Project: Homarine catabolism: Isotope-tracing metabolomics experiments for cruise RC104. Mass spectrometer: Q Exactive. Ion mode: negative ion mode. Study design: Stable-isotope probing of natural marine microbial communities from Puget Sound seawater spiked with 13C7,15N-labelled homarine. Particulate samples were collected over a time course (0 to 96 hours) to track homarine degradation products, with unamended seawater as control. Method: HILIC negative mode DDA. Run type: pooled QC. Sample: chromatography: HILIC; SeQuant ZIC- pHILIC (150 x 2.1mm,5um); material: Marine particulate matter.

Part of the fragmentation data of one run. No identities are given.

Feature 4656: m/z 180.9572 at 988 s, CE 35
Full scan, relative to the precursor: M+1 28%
mass	rel. int.
74.9926	100.00
122.8960	3.08
140.9645	45.19
154.0405	3.79
158.9753	14.49
180.9572	5.43

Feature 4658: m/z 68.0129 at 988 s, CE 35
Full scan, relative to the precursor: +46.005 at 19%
mass	rel. int.
50.0024	40.97
65.9974	2.74
68.0130	100.00

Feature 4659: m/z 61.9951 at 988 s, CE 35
mass	rel. int.
60.9919	0.63
61.9872	100.00
61.9952	33.96

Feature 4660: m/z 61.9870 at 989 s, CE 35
mass	rel. int.
60.9919	0.77
61.9872	100.00
61.9952	34.96

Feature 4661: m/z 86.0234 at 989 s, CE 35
mass	rel. int.
51.9926	6.12
61.9149	5.67
67.0120	6.63
68.9172	6.39
76.9277	8.67
86.0235	100.00

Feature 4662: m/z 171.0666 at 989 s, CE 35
mass	rel. int.
65.0132	44.19
78.9577	17.44
81.0444	6.61
89.0132	21.63
105.0446	18.99
106.0396	5.86
123.8824	3.82
127.0753	3.70
129.0447	8.33
129.0664	4.29
130.0400	16.35
144.0556	45.63
148.9607	8.42
148.9673	3.90
153.8515	3.57
171.0668	100.00

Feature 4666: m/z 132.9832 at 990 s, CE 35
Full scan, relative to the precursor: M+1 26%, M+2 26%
mass	rel. int.
65.0132	1.61
74.9925	8.26
91.0290	1.82
92.0322	0.67
93.0001	2.72
106.0398	1.58
132.9832	100.00

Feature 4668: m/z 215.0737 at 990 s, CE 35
mass	rel. int.
64.9690	0.71
65.9570	11.54
66.9648	21.24
74.9925	1.22
92.0492	3.21
93.0526	4.46
132.9830	2.84
138.0382	2.77
139.0419	1.82
142.9963	3.60
143.9996	5.54
144.0080	5.60
147.0998	8.90
148.9609	12.11
149.1154	13.38
158.0076	2.51
159.0107	1.80
171.0190	0.93
172.0028	0.90
174.9399	2.80
188.9538	0.95
192.9513	2.01
192.9718	0.98
215.0735	100.00

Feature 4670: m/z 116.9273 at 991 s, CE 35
mass	rel. int.
59.0126	0.87
73.0282	3.19
76.9900	0.63
90.0085	4.90
99.9246	19.47
116.9274	100.00

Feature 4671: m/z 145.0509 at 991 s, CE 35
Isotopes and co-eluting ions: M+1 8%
mass	rel. int.
64.0180	5.46
65.0133	6.94
77.0133	11.23
83.0489	3.78
83.9072	3.40
100.9246	17.91
118.0400	100.00
127.0399	4.16
145.0510	42.48

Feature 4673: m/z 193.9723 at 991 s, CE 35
mass	rel. int.
50.0304	1.31
61.9871	2.00
67.0867	1.43
76.9201	1.43
78.8804	1.51
133.1245	1.44
136.9391	18.07
191.9749	4.21
193.9724	100.00

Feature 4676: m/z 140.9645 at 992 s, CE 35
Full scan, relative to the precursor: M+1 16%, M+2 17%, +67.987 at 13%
mass	rel. int.
63.9612	4.94
74.9925	100.00

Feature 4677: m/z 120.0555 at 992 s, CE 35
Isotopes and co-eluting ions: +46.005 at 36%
mass	rel. int.
61.9872	1.58
65.0133	3.60
65.0987	0.99
69.0118	0.97
79.0289	2.98
93.0444	1.27
94.9918	3.17
96.0415	1.02
107.0112	0.93
120.0555	100.00

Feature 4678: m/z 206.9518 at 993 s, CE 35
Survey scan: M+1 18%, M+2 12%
mass	rel. int.
74.9925	1.34
132.9834	6.69
148.9609	0.60
188.9417	0.58
206.9519	100.00

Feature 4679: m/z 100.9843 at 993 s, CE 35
mass	rel. int.
56.9945	31.84
58.0286	47.06
74.9926	100.00

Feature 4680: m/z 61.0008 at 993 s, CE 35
mass	rel. int.
60.9918	100.00

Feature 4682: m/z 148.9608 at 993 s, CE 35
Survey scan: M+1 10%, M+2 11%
mass	rel. int.
74.9926	58.15
106.0398	1.75
148.9609	100.00

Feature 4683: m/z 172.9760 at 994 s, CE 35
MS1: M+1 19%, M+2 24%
mass	rel. int.
65.0133	4.54
74.9926	45.19
90.9701	11.52
91.0289	4.15
106.0400	3.33
119.0239	4.28
132.0556	8.34
132.9832	100.00
146.0350	5.67
154.9465	6.61
154.9587	8.91
172.9760	82.08

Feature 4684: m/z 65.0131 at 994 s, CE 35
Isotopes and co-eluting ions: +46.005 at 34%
mass	rel. int.
64.0054	2.44
64.9691	0.83
65.0133	100.00

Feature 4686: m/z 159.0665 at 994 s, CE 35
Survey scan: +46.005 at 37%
mass	rel. int.
65.0133	54.49
65.9708	3.41
65.9973	4.39
66.0084	5.59
66.8851	3.66
71.0126	3.18
74.9925	71.48
76.9900	13.89
77.0133	4.72
78.9176	100.00
89.0132	8.33
90.0083	7.03
90.9700	4.51
91.0289	11.95
93.0527	15.73
106.0398	91.36
115.0754	8.01
116.0242	7.25
117.0447	3.50
118.0399	27.73
118.9407	10.49
119.0477	20.61
123.9763	3.03
131.0350	3.47
132.0192	4.70
132.0556	62.11
132.9832	9.88
133.0396	7.10
133.0509	4.90
135.9814	10.35
137.0666	3.97
139.8330	3.23
140.9641	4.64
144.0430	7.21
154.1707	3.20
159.0667	78.08

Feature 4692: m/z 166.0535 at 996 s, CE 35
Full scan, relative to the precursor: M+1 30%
mass	rel. int.
74.9925	2.38
79.9561	49.15
80.9639	4.21
81.0446	1.64
90.0084	1.53
97.0394	3.05
122.0317	2.79
124.0505	5.09
150.0080	1.53
166.0535	100.00

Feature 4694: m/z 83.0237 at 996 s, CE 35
mass	rel. int.
65.0133	1.46
68.0003	0.65
83.0238	100.00

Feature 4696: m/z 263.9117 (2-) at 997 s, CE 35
mass	rel. int.
63.4303	8.35
63.4516	7.50
68.9691	7.49
74.9925	12.76
75.2282	7.84
105.5690	8.26
116.2256	7.54
196.5438	7.78
202.9472	31.23
203.4479	14.05
215.9368	45.14
216.4378	24.73
224.4551	9.11
224.9423	94.73
224.9536	17.65
225.4426	39.50
226.6851	9.03
226.9409	8.09
228.9263	31.59
229.4270	13.40
237.4206	8.26
237.9321	100.00
238.4320	31.10
241.9226	7.35
246.9371	9.01
250.4108	10.51
250.9096	28.59
250.9216	77.83
251.4226	24.37
259.4278	17.66
259.9272	37.52
260.4269	15.28
263.9123	29.74
272.4170	16.65
272.9148	11.57
281.9191	9.74

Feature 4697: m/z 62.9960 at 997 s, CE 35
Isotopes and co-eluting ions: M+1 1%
mass	rel. int.
62.9961	100.00

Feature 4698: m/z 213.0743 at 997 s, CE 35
mass	rel. int.
63.9612	10.46
64.9690	22.22
65.9685	1.41
66.9649	0.78
92.0493	3.27
93.0527	3.77
136.0427	2.70
137.0460	1.82
141.0005	3.64
142.0041	5.11
146.0965	1.15
147.0999	7.45
148.1122	1.44
149.1155	12.81
156.0115	1.78
157.0152	2.44
213.0780	100.00

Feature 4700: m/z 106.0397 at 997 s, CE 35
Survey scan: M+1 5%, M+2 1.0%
mass	rel. int.
64.0180	10.88
65.0133	14.78
73.0459	0.59
79.0288	0.77
106.0398	100.00

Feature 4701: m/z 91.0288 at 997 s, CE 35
mass	rel. int.
50.0024	20.97
59.9661	3.43
64.0053	2.59
64.0181	4.23
74.9895	37.61
75.9609	2.61
91.0289	100.00

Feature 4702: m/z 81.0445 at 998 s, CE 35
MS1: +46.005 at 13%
mass	rel. int.
53.9975	0.75
64.0180	4.80
65.0133	17.20
78.9579	0.82
78.9819	0.80
81.0446	100.00

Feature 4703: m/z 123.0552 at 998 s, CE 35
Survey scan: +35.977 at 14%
mass	rel. int.
58.0286	15.48
60.9919	5.19
64.0180	7.26
65.0133	20.92
81.0446	90.53
82.0285	27.64
82.0396	5.55
82.0904	4.66
95.0128	6.52
123.0553	100.00

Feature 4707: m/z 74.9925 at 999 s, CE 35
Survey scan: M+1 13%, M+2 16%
mass	rel. int.
74.9926	100.00

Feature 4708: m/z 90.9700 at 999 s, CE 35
mass	rel. int.
50.0024	5.02
59.9661	1.60
65.0132	0.75
74.9896	11.10
75.9615	0.72
90.9702	100.00

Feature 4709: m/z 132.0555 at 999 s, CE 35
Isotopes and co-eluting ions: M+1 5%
mass	rel. int.
50.0024	4.68
59.0128	3.10
64.0180	9.45
65.0133	13.81
67.0289	68.07
74.9926	24.76
77.0132	4.98
81.0446	23.06
91.0289	100.00
93.0002	7.91
105.0447	30.96
132.0557	96.92

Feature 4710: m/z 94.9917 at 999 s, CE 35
mass	rel. int.
76.9688	100.00
94.9918	21.46

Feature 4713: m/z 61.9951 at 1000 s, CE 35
mass	rel. int.
60.9919	0.54
61.9871	100.00
61.9952	34.79

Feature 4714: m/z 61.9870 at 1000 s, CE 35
mass	rel. int.
60.9919	0.64
61.9871	100.00
61.9952	35.21

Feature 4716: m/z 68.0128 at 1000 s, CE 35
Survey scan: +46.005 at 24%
mass	rel. int.
50.0024	36.08
65.9973	3.15
68.0129	100.00

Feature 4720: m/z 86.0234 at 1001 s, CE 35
mass	rel. int.
54.5086	6.07
57.2047	6.45
71.0588	5.67
83.1083	8.48
86.0235	100.00

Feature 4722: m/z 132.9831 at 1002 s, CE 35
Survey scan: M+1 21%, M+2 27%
mass	rel. int.
64.0181	0.51
65.0132	1.81
67.0289	0.51
74.9925	9.33
91.0288	1.92
93.0000	1.76
106.0398	1.29
132.9832	100.00

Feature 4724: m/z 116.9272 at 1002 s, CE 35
mass	rel. int.
73.0282	2.76
90.0085	3.45
99.9245	18.52
116.9273	100.00

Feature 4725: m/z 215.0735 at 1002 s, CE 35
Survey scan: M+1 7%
mass	rel. int.
64.9690	1.04
65.9570	11.82
66.9648	22.24
74.9926	2.01
92.0493	3.20
93.0527	3.31
132.9832	1.43
136.0229	0.67
138.0385	2.61
139.0419	1.89
142.9963	3.85
143.9997	4.94
144.0081	4.79
147.0997	8.51
148.9609	11.60
149.1155	12.15
158.0076	2.13
159.0108	1.50
171.0192	0.82
174.9407	3.38
188.9535	0.96
192.9510	2.13
192.9718	1.00
215.0736	100.00
